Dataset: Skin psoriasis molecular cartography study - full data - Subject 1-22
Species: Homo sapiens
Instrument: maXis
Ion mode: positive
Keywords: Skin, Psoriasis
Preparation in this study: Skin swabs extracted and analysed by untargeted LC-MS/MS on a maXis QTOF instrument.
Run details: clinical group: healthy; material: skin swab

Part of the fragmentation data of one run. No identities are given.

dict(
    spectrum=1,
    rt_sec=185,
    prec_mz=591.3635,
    peakList=[
    (103.038, 13),
    (112.051, 12),
    (117.085, 15),
    (133.083, 35),
    (144.064, 12),
    (163.007, 12),
    (176.106, 16),
    (177.113, 47),
    (178.121, 13),
    (221.136, 17),
    (225.079, 12),
    (235.118, 24),
    (291.107, 11),
    (327.202, 13),
    (415.261, 16),
    (501.159, 19),
    (514.329, 13),
    (591.358, 100)
]
)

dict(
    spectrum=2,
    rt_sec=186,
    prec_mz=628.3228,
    peakList=[
    (132.102, 34),
    (151.039, 51),
    (153.053, 23),
    (205.082, 18),
    (226.115, 35),
    (279.116, 27),
    (283.153, 20),
    (311.097, 20),
    (355.026, 20),
    (388.232, 34),
    (437.020, 29),
    (512.990, 36),
    (526.304, 23),
    (531.178, 23),
    (569.312, 100),
    (595.167, 24),
    (608.259, 26),
    (609.201, 24)
]
)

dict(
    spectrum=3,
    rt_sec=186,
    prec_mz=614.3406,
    peakList=[
    (98.973, 4),
    (175.085, 4),
    (177.110, 5),
    (272.048, 3),
    (277.115, 3),
    (321.025, 4),
    (371.086, 4),
    (416.112, 4),
    (421.228, 3),
    (436.226, 4),
    (443.280, 4),
    (464.150, 5),
    (471.028, 4),
    (497.042, 3),
    (587.161, 3),
    (612.276, 7),
    (612.365, 4),
    (614.345, 100)
]
)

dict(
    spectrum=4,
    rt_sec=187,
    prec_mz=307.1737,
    peakList=[
    (97.060, 76),
    (133.082, 54),
    (173.862, 58),
    (187.094, 81),
    (188.105, 100),
    (213.093, 74),
    (225.037, 65),
    (240.969, 57),
    (247.010, 49),
    (253.154, 58),
    (279.005, 44)
]
)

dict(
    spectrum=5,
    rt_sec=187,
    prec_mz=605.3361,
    peakList=[
    (89.060, 11),
    (133.082, 35),
    (177.112, 71),
    (181.058, 12),
    (192.089, 12),
    (221.138, 17),
    (231.015, 9),
    (240.141, 11),
    (276.974, 9),
    (323.238, 10),
    (371.226, 18),
    (375.015, 10),
    (539.684, 11),
    (563.047, 15),
    (565.966, 13),
    (591.363, 100),
    (602.372, 10),
    (605.337, 26)
]
)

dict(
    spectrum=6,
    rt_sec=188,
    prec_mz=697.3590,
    peakList=[
    (205.049, 7),
    (221.954, 10),
    (248.085, 9),
    (321.174, 7),
    (353.134, 6),
    (419.132, 8),
    (482.003, 4),
    (563.193, 6),
    (569.838, 5),
    (622.017, 9),
    (665.018, 5),
    (673.239, 3),
    (677.378, 8),
    (697.368, 100)
]
)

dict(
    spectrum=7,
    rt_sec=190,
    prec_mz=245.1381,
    peakList=[
    (184.104, 14),
    (199.118, 12),
    (203.079, 17),
    (227.139, 25),
    (228.129, 10),
    (245.136, 100)
]
)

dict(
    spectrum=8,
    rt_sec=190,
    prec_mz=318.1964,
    peakList=[
    (87.048, 17),
    (89.059, 45),
    (90.066, 27),
    (108.077, 28),
    (133.084, 100),
    (153.049, 14),
    (159.100, 22),
    (160.116, 19),
    (175.095, 22),
    (177.110, 52),
    (181.051, 30),
    (195.125, 22),
    (206.981, 15),
    (219.030, 14),
    (221.132, 18),
    (283.156, 23),
    (285.057, 22),
    (289.104, 13)
]
)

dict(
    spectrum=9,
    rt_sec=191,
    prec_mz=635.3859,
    peakList=[
    (103.034, 19),
    (113.066, 26),
    (131.067, 24),
    (133.088, 28),
    (147.063, 40),
    (177.114, 36),
    (178.120, 19),
    (221.134, 45),
    (237.131, 23),
    (265.165, 53),
    (309.223, 19),
    (327.197, 28),
    (484.716, 19),
    (496.202, 20),
    (529.309, 21),
    (547.334, 21),
    (591.376, 19),
    (635.392, 100)
]
)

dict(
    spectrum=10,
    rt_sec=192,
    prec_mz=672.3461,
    peakList=[
    (192.041, 4),
    (239.935, 7),
    (284.112, 7),
    (285.165, 8),
    (351.060, 5),
    (372.088, 5),
    (395.045, 6),
    (470.125, 6),
    (471.570, 7),
    (519.036, 6),
    (556.980, 8),
    (613.336, 35),
    (614.351, 13),
    (615.326, 4),
    (669.381, 4),
    (670.249, 4),
    (670.690, 4),
    (672.348, 100)
]
)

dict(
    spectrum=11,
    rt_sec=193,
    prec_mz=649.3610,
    peakList=[
    (89.059, 14),
    (103.032, 19),
    (110.095, 21),
    (131.072, 18),
    (133.083, 15),
    (177.108, 18),
    (221.142, 33),
    (225.078, 15),
    (235.117, 15),
    (298.110, 17),
    (321.173, 14),
    (353.073, 19),
    (369.138, 15),
    (396.167, 17),
    (510.273, 16),
    (563.008, 14),
    (604.379, 15),
    (649.368, 100)
]
)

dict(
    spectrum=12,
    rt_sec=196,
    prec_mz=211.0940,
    peakList=[
    (135.116, 7),
    (186.113, 12),
    (186.968, 6),
    (193.121, 5),
    (199.074, 8),
    (211.096, 100)
]
)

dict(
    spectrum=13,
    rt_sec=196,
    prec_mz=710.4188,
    peakList=[
    (103.037, 15),
    (103.077, 4),
    (132.106, 6),
    (135.090, 4),
    (177.112, 10),
    (181.047, 6),
    (209.077, 5),
    (235.124, 4),
    (253.129, 4),
    (266.087, 6),
    (297.096, 6),
    (329.158, 5),
    (331.101, 7),
    (393.227, 7),
    (489.113, 5),
    (533.120, 5),
    (693.405, 10),
    (710.420, 100)
]
)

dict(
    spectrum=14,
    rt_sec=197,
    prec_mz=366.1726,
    peakList=[
    (89.062, 18),
    (101.058, 12),
    (103.038, 100),
    (104.043, 14),
    (121.099, 18),
    (133.086, 48),
    (137.035, 16),
    (177.108, 28),
    (178.117, 23),
    (194.102, 18),
    (203.090, 13),
    (221.063, 15),
    (232.131, 27),
    (273.003, 19),
    (279.140, 14),
    (307.165, 21),
    (343.031, 20),
    (359.210, 15)
]
)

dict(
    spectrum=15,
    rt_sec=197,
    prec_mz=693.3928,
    peakList=[
    (89.059, 34),
    (133.092, 42),
    (157.080, 30),
    (178.113, 21),
    (210.038, 27),
    (235.115, 23),
    (248.069, 27),
    (279.149, 27),
    (280.150, 20),
    (291.092, 27),
    (303.088, 20),
    (357.944, 28),
    (365.188, 33),
    (389.149, 24),
    (455.245, 27),
    (546.430, 25),
    (622.022, 24),
    (693.383, 100)
]
)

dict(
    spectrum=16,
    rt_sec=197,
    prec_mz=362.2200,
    peakList=[
    (87.046, 16),
    (89.059, 66),
    (99.044, 17),
    (103.042, 17),
    (118.088, 21),
    (124.077, 16),
    (133.081, 83),
    (134.087, 16),
    (161.026, 24),
    (177.112, 100),
    (194.987, 19),
    (201.078, 24),
    (221.131, 22),
    (222.148, 17),
    (239.137, 10),
    (263.085, 13),
    (342.178, 14),
    (343.112, 15)
]
)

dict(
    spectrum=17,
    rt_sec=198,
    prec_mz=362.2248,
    peakList=[
    (89.058, 29),
    (102.067, 17),
    (131.072, 23),
    (133.087, 100),
    (134.085, 15),
    (166.097, 16),
    (175.092, 17),
    (177.113, 85),
    (193.954, 18),
    (199.136, 17),
    (219.129, 18),
    (221.140, 28),
    (242.072, 7),
    (266.171, 18),
    (309.213, 9),
    (324.204, 19),
    (327.208, 24),
    (360.175, 18)
]
)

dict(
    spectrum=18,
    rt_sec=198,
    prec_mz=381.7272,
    peakList=[
    (89.061, 65),
    (99.050, 18),
    (103.036, 19),
    (133.086, 100),
    (175.096, 22),
    (177.108, 67),
    (178.119, 38),
    (207.119, 28),
    (210.116, 18),
    (277.090, 17),
    (306.147, 19),
    (331.219, 32),
    (341.044, 17),
    (343.077, 20),
    (362.740, 22),
    (365.162, 18),
    (373.216, 33),
    (373.722, 39)
]
)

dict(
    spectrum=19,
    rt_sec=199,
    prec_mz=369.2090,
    peakList=[
    (90.058, 30),
    (103.035, 22),
    (103.077, 18),
    (114.064, 25),
    (131.070, 26),
    (133.087, 100),
    (175.100, 24),
    (177.113, 50),
    (191.090, 46),
    (207.127, 22),
    (209.095, 20),
    (215.069, 20),
    (221.143, 19),
    (239.143, 30),
    (245.072, 19),
    (250.088, 22),
    (353.210, 18),
    (367.216, 40)
]
)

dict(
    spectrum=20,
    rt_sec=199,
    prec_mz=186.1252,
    peakList=[
    (75.026, 18),
    (107.056, 30),
    (143.996, 9),
    (145.112, 27),
    (162.007, 17),
    (162.899, 5),
    (162.959, 16),
    (163.115, 100),
    (164.117, 39),
    (181.127, 62),
    (182.113, 5),
    (184.217, 9),
    (186.126, 56)
]
)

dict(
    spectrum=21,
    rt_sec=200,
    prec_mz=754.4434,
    peakList=[
    (87.046, 6),
    (103.039, 38),
    (133.091, 11),
    (177.116, 13),
    (277.093, 5),
    (293.190, 5),
    (308.189, 5),
    (309.191, 7),
    (362.117, 5),
    (367.184, 4),
    (472.923, 7),
    (478.244, 8),
    (482.851, 5),
    (483.191, 4),
    (611.316, 5),
    (737.422, 13),
    (739.422, 5),
    (754.439, 100)
]
)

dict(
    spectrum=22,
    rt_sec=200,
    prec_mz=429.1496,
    peakList=[
    (95.084, 21),
    (143.105, 19),
    (168.982, 12),
    (197.099, 19),
    (211.105, 12),
    (219.067, 20),
    (231.069, 23),
    (232.072, 55),
    (295.155, 31),
    (311.165, 12),
    (311.186, 17),
    (321.118, 9),
    (328.171, 14),
    (363.118, 21),
    (373.230, 14),
    (387.231, 17),
    (411.250, 14),
    (429.144, 100)
]
)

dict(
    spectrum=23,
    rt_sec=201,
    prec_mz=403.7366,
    peakList=[
    (89.057, 15),
    (133.086, 79),
    (175.095, 15),
    (177.113, 100),
    (178.109, 23),
    (189.042, 17),
    (196.089, 17),
    (198.078, 14),
    (227.091, 12),
    (233.067, 35),
    (265.169, 14),
    (273.155, 18),
    (283.177, 16),
    (331.173, 20),
    (367.251, 15),
    (387.016, 12),
    (395.225, 36),
    (401.345, 14)
]
)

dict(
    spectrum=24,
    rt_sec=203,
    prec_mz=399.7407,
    peakList=[
    (89.060, 30),
    (90.058, 16),
    (103.040, 100),
    (117.095, 19),
    (133.082, 69),
    (155.100, 20),
    (163.099, 13),
    (168.079, 13),
    (177.112, 70),
    (208.132, 14),
    (219.135, 19),
    (235.116, 15),
    (252.085, 16),
    (253.139, 30),
    (256.095, 15),
    (295.967, 14),
    (335.102, 13),
    (377.218, 13)
]
)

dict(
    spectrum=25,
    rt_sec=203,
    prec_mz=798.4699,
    peakList=[
    (90.062, 8),
    (117.090, 10),
    (133.087, 9),
    (147.064, 12),
    (221.027, 6),
    (229.060, 6),
    (237.126, 6),
    (247.049, 8),
    (297.022, 6),
    (313.031, 8),
    (313.183, 6),
    (347.117, 6),
    (371.122, 6),
    (397.249, 6),
    (461.180, 6),
    (529.664, 7),
    (781.451, 13),
    (798.470, 100)
]
)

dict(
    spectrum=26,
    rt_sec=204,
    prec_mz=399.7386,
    peakList=[
    (89.060, 38),
    (103.040, 100),
    (103.078, 14),
    (131.069, 16),
    (133.086, 49),
    (140.992, 14),
    (165.058, 14),
    (191.090, 21),
    (215.029, 18),
    (215.142, 15),
    (232.069, 19),
    (313.173, 14),
    (334.191, 15),
    (353.231, 13),
    (356.995, 16),
    (359.244, 18),
    (367.213, 12),
    (383.119, 18)
]
)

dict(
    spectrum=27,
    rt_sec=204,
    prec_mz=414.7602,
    peakList=[
    (89.061, 15),
    (90.063, 15),
    (93.070, 19),
    (97.031, 14),
    (102.063, 13),
    (103.037, 18),
    (133.086, 100),
    (177.110, 80),
    (216.086, 13),
    (221.135, 18),
    (233.122, 10),
    (238.171, 10),
    (239.147, 13),
    (243.153, 14),
    (265.172, 10),
    (283.169, 12),
    (413.190, 16),
    (413.219, 16)
]
)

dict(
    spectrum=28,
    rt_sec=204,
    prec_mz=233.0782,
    peakList=[
    (86.097, 5),
    (143.066, 3),
    (192.978, 4),
    (215.124, 4),
    (233.079, 100)
]
)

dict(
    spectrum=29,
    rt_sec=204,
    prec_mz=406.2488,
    peakList=[
    (89.061, 100),
    (96.919, 11),
    (103.038, 12),
    (103.077, 21),
    (117.093, 11),
    (124.075, 15),
    (133.089, 89),
    (134.092, 32),
    (146.094, 13),
    (168.102, 11),
    (175.100, 12),
    (177.109, 75),
    (221.139, 29),
    (228.130, 10),
    (239.144, 19),
    (240.149, 13),
    (267.179, 10),
    (283.181, 13)
]
)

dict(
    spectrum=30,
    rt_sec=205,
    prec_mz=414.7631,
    peakList=[
    (89.059, 36),
    (90.061, 8),
    (91.071, 9),
    (103.037, 21),
    (133.085, 100),
    (150.068, 8),
    (175.098, 12),
    (177.113, 70),
    (204.131, 10),
    (221.134, 17),
    (228.067, 10),
    (243.158, 10),
    (254.139, 19),
    (283.107, 9),
    (284.174, 12),
    (370.729, 10),
    (413.207, 14),
    (414.764, 14)
]
)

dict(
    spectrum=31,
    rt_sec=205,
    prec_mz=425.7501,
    peakList=[
    (89.059, 100),
    (117.091, 34),
    (133.088, 70),
    (177.110, 55),
    (179.070, 19),
    (194.864, 18),
    (199.089, 19),
    (199.129, 43),
    (217.096, 18),
    (221.133, 58),
    (228.078, 18),
    (255.098, 18),
    (277.092, 34),
    (283.170, 25),
    (298.147, 20),
    (415.272, 19),
    (417.236, 83),
    (417.740, 23)
]
)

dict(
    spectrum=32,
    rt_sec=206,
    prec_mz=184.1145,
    peakList=[
    (114.972, 9),
    (115.053, 5),
    (141.005, 9),
    (143.094, 11),
    (149.143, 7),
    (159.968, 18),
    (161.100, 44),
    (162.098, 8),
    (163.113, 30),
    (184.114, 100)
]
)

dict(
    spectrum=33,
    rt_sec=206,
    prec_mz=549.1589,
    peakList=[
    (95.052, 11),
    (99.046, 9),
    (177.055, 8),
    (192.039, 8),
    (235.082, 10),
    (293.062, 7),
    (346.086, 7),
    (351.072, 8),
    (358.920, 10),
    (367.076, 8),
    (396.135, 6),
    (400.159, 10),
    (402.832, 7),
    (416.265, 6),
    (424.140, 13),
    (438.946, 14),
    (449.165, 6),
    (549.163, 100)
]
)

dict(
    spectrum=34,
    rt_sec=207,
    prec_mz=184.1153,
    peakList=[
    (94.034, 13),
    (97.970, 18),
    (113.964, 19),
    (115.982, 13),
    (127.094, 11),
    (143.089, 23),
    (159.967, 16),
    (161.097, 67),
    (163.025, 14),
    (163.094, 13),
    (166.091, 8),
    (167.107, 8),
    (179.108, 48),
    (180.117, 13),
    (184.117, 100)
]
)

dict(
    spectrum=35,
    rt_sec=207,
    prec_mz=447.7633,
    peakList=[
    (89.061, 62),
    (133.088, 66),
    (134.088, 21),
    (167.067, 11),
    (170.057, 12),
    (177.112, 100),
    (210.121, 15),
    (221.139, 21),
    (239.148, 13),
    (254.147, 12),
    (256.130, 12),
    (277.095, 14),
    (295.046, 11),
    (386.235, 13),
    (397.235, 11),
    (428.246, 21),
    (439.256, 38),
    (439.761, 11)
]
)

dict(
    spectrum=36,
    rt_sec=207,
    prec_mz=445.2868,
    peakList=[
    (89.060, 53),
    (103.043, 12),
    (118.094, 15),
    (133.088, 100),
    (136.993, 11),
    (166.084, 12),
    (177.115, 65),
    (251.107, 11),
    (267.183, 13),
    (276.153, 11),
    (320.184, 13),
    (347.162, 15),
    (374.257, 11),
    (385.214, 14),
    (436.773, 11),
    (437.276, 13),
    (439.260, 11),
    (443.157, 23)
]
)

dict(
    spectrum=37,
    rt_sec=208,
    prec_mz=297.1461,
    peakList=[
    (97.102, 40),
    (133.063, 38),
    (134.065, 31),
    (213.096, 35),
    (221.079, 30),
    (229.099, 33),
    (235.126, 34),
    (237.091, 61),
    (239.242, 53),
    (247.082, 27),
    (251.107, 28),
    (257.248, 29),
    (275.265, 29),
    (277.155, 73),
    (279.133, 100),
    (280.145, 54),
    (281.207, 31),
    (295.166, 39)
]
)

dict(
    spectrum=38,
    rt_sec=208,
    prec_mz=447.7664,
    peakList=[
    (89.061, 74),
    (90.072, 22),
    (103.037, 25),
    (103.076, 23),
    (133.089, 50),
    (151.100, 43),
    (175.092, 36),
    (177.114, 100),
    (195.127, 31),
    (254.141, 43),
    (257.094, 25),
    (271.156, 24),
    (318.176, 21),
    (325.112, 27),
    (412.262, 19),
    (428.270, 33),
    (439.198, 42),
    (439.751, 62)
]
)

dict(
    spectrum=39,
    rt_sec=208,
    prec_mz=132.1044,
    peakList=[
    (86.097, 100),
    (106.024, 5),
    (113.963, 16)
]
)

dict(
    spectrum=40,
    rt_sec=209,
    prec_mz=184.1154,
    peakList=[
    (95.014, 13),
    (97.966, 10),
    (98.982, 18),
    (101.042, 15),
    (125.095, 16),
    (142.019, 16),
    (142.091, 7),
    (143.085, 33),
    (156.158, 15),
    (159.967, 29),
    (160.981, 15),
    (161.098, 100),
    (161.182, 9),
    (163.115, 17),
    (165.052, 22),
    (177.978, 17),
    (179.113, 42),
    (184.114, 95)
]
)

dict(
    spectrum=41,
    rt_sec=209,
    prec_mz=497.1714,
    peakList=[
    (93.033, 46),
    (107.045, 43),
    (123.081, 43),
    (127.041, 34),
    (133.084, 46),
    (151.034, 67),
    (153.054, 41),
    (169.050, 100),
    (185.075, 65),
    (191.070, 42),
    (211.071, 35),
    (236.982, 37),
    (243.123, 42),
    (251.017, 54),
    (289.140, 47),
    (295.076, 70),
    (314.083, 34),
    (481.258, 44)
]
)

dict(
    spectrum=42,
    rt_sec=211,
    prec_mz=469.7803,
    peakList=[
    (87.042, 21),
    (88.047, 20),
    (89.062, 32),
    (103.040, 56),
    (117.091, 22),
    (133.085, 100),
    (157.044, 17),
    (166.091, 20),
    (175.098, 26),
    (177.116, 79),
    (195.073, 18),
    (209.111, 19),
    (221.134, 37),
    (274.182, 19),
    (327.194, 20),
    (332.231, 17),
    (392.204, 18),
    (467.263, 26)
]
)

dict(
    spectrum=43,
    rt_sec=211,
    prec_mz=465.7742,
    peakList=[
    (89.061, 32),
    (103.038, 100),
    (133.084, 53),
    (134.088, 27),
    (147.064, 17),
    (148.070, 16),
    (177.113, 81),
    (178.115, 12),
    (190.118, 12),
    (207.121, 25),
    (209.102, 11),
    (221.138, 15),
    (235.113, 20),
    (243.155, 14),
    (254.131, 12),
    (276.156, 15),
    (279.141, 11),
    (353.209, 14)
]
)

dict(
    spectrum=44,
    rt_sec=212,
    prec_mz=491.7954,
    peakList=[
    (89.061, 43),
    (103.044, 10),
    (133.086, 100),
    (144.077, 9),
    (168.109, 8),
    (177.112, 79),
    (178.118, 13),
    (221.138, 23),
    (222.137, 9),
    (232.143, 9),
    (239.148, 12),
    (265.162, 18),
    (283.176, 15),
    (298.171, 10),
    (397.235, 8),
    (480.801, 10),
    (483.282, 13),
    (483.796, 12)
]
)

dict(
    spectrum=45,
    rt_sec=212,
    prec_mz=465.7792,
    peakList=[
    (89.059, 38),
    (103.041, 62),
    (103.074, 49),
    (104.046, 23),
    (121.088, 21),
    (133.086, 100),
    (135.086, 23),
    (137.058, 25),
    (147.061, 19),
    (161.048, 20),
    (163.102, 19),
    (175.092, 25),
    (177.106, 38),
    (191.090, 21),
    (235.116, 21),
    (236.117, 19),
    (239.157, 19),
    (463.240, 20)
]
)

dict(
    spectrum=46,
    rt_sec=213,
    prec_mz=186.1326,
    peakList=[
    (93.067, 7),
    (107.052, 11),
    (117.987, 9),
    (145.105, 13),
    (146.960, 9),
    (159.002, 6),
    (163.115, 100),
    (164.117, 6),
    (164.175, 5),
    (181.120, 6),
    (182.126, 5),
    (183.032, 5),
    (186.129, 68)
]
)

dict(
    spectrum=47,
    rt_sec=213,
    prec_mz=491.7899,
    peakList=[
    (89.058, 41),
    (90.062, 19),
    (133.087, 64),
    (134.089, 29),
    (166.095, 12),
    (177.112, 100),
    (189.044, 14),
    (199.095, 22),
    (221.134, 27),
    (232.131, 20),
    (261.141, 13),
    (283.178, 20),
    (331.208, 12),
    (375.203, 14),
    (479.235, 13),
    (483.262, 14),
    (483.782, 15),
    (489.819, 15)
]
)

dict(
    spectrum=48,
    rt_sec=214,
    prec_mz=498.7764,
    peakList=[
    (89.057, 16),
    (99.989, 11),
    (103.039, 71),
    (103.076, 28),
    (133.085, 100),
    (147.066, 13),
    (177.113, 46),
    (191.090, 14),
    (250.140, 11),
    (254.150, 11),
    (276.162, 14),
    (279.146, 13),
    (283.172, 17),
    (319.138, 15),
    (323.175, 11),
    (488.817, 14),
    (490.269, 16),
    (491.787, 11)
]
)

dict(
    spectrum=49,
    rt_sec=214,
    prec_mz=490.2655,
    peakList=[
    (89.058, 79),
    (91.078, 15),
    (103.040, 100),
    (117.089, 17),
    (133.085, 69),
    (144.077, 20),
    (147.064, 16),
    (177.112, 89),
    (257.100, 16),
    (283.180, 38),
    (286.969, 18),
    (309.180, 16),
    (331.102, 15),
    (367.200, 15),
    (445.076, 18),
    (446.139, 17),
    (449.208, 15),
    (483.788, 17)
]
)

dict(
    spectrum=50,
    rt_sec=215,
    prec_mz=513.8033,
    peakList=[
    (89.062, 27),
    (91.073, 11),
    (133.083, 100),
    (134.089, 27),
    (144.076, 11),
    (175.095, 17),
    (177.111, 66),
    (188.105, 13),
    (232.130, 27),
    (254.140, 31),
    (265.159, 10),
    (283.167, 17),
    (298.165, 10),
    (320.195, 11),
    (371.224, 20),
    (419.220, 11),
    (505.297, 23),
    (505.801, 18)
]
)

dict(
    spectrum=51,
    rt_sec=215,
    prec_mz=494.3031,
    peakList=[
    (89.062, 20),
    (103.038, 9),
    (113.065, 10),
    (123.040, 10),
    (124.090, 8),
    (133.086, 100),
    (177.115, 52),
    (178.114, 7),
    (235.117, 13),
    (283.167, 8),
    (284.131, 9),
    (309.186, 10),
    (327.196, 7),
    (331.166, 8),
    (351.208, 7),
    (403.183, 7),
    (409.251, 8),
    (485.290, 7)
]
)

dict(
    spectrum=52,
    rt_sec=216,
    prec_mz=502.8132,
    peakList=[
    (89.060, 30),
    (103.040, 70),
    (107.071, 29),
    (117.086, 24),
    (133.086, 100),
    (162.999, 24),
    (177.114, 80),
    (191.092, 33),
    (203.067, 20),
    (215.028, 20),
    (221.139, 32),
    (227.050, 21),
    (235.126, 28),
    (265.167, 39),
    (266.167, 24),
    (353.217, 23),
    (371.217, 20),
    (398.251, 25)
]
)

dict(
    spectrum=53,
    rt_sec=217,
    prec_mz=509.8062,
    peakList=[
    (90.058, 30),
    (103.039, 83),
    (104.041, 31),
    (133.088, 76),
    (147.072, 14),
    (167.068, 15),
    (175.102, 19),
    (177.110, 100),
    (191.098, 28),
    (201.117, 15),
    (214.104, 13),
    (221.142, 17),
    (277.163, 19),
    (297.157, 14),
    (303.164, 14),
    (323.175, 13),
    (356.046, 13),
    (508.232, 13)
]
)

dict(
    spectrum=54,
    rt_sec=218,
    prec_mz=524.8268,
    peakList=[
    (87.042, 10),
    (89.060, 22),
    (111.070, 11),
    (115.075, 12),
    (131.072, 15),
    (133.086, 100),
    (161.058, 12),
    (175.095, 13),
    (177.114, 73),
    (181.052, 34),
    (188.111, 11),
    (221.140, 22),
    (265.166, 14),
    (273.081, 11),
    (286.691, 12),
    (309.195, 20),
    (327.212, 14),
    (523.261, 12)
]
)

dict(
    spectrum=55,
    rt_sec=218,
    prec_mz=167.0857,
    peakList=[
    (84.962, 12),
    (120.083, 9),
    (143.996, 10),
    (162.017, 8),
    (165.062, 4),
    (167.084, 100)
]
)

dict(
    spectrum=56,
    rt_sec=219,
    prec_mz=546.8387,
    peakList=[
    (89.058, 52),
    (107.069, 10),
    (133.085, 100),
    (134.093, 42),
    (177.113, 77),
    (199.127, 14),
    (221.139, 20),
    (223.155, 10),
    (239.140, 8),
    (243.154, 8),
    (265.166, 10),
    (283.180, 9),
    (309.191, 8),
    (327.203, 15),
    (353.210, 13),
    (415.251, 10),
    (441.281, 9),
    (545.284, 14)
]
)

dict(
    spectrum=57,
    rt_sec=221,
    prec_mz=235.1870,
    peakList=[
    (86.097, 100),
    (155.068, 13),
    (175.064, 12),
    (189.975, 14),
    (195.104, 21),
    (209.118, 15),
    (217.935, 10),
    (229.993, 13),
    (231.017, 13)
]
)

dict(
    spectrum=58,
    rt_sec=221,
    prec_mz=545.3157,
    peakList=[
    (113.061, 12),
    (117.087, 20),
    (121.091, 21),
    (131.069, 11),
    (133.087, 39),
    (167.085, 100),
    (168.089, 26),
    (177.109, 76),
    (185.082, 11),
    (192.055, 13),
    (235.117, 13),
    (256.168, 42),
    (265.160, 14),
    (309.181, 12),
    (327.206, 16),
    (367.974, 12),
    (422.244, 11),
    (457.090, 13)
]
)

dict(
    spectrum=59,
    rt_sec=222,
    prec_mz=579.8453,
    peakList=[
    (88.046, 14),
    (89.059, 44),
    (103.036, 23),
    (123.037, 22),
    (133.084, 100),
    (144.078, 16),
    (177.110, 82),
    (190.074, 17),
    (193.164, 14),
    (209.078, 15),
    (221.134, 69),
    (222.142, 14),
    (297.028, 20),
    (339.135, 16),
    (440.239, 14),
    (560.348, 15),
    (568.286, 15),
    (571.836, 22)
]
)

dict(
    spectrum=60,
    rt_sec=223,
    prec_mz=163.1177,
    peakList=[
    (97.988, 100),
    (123.051, 40)
]
)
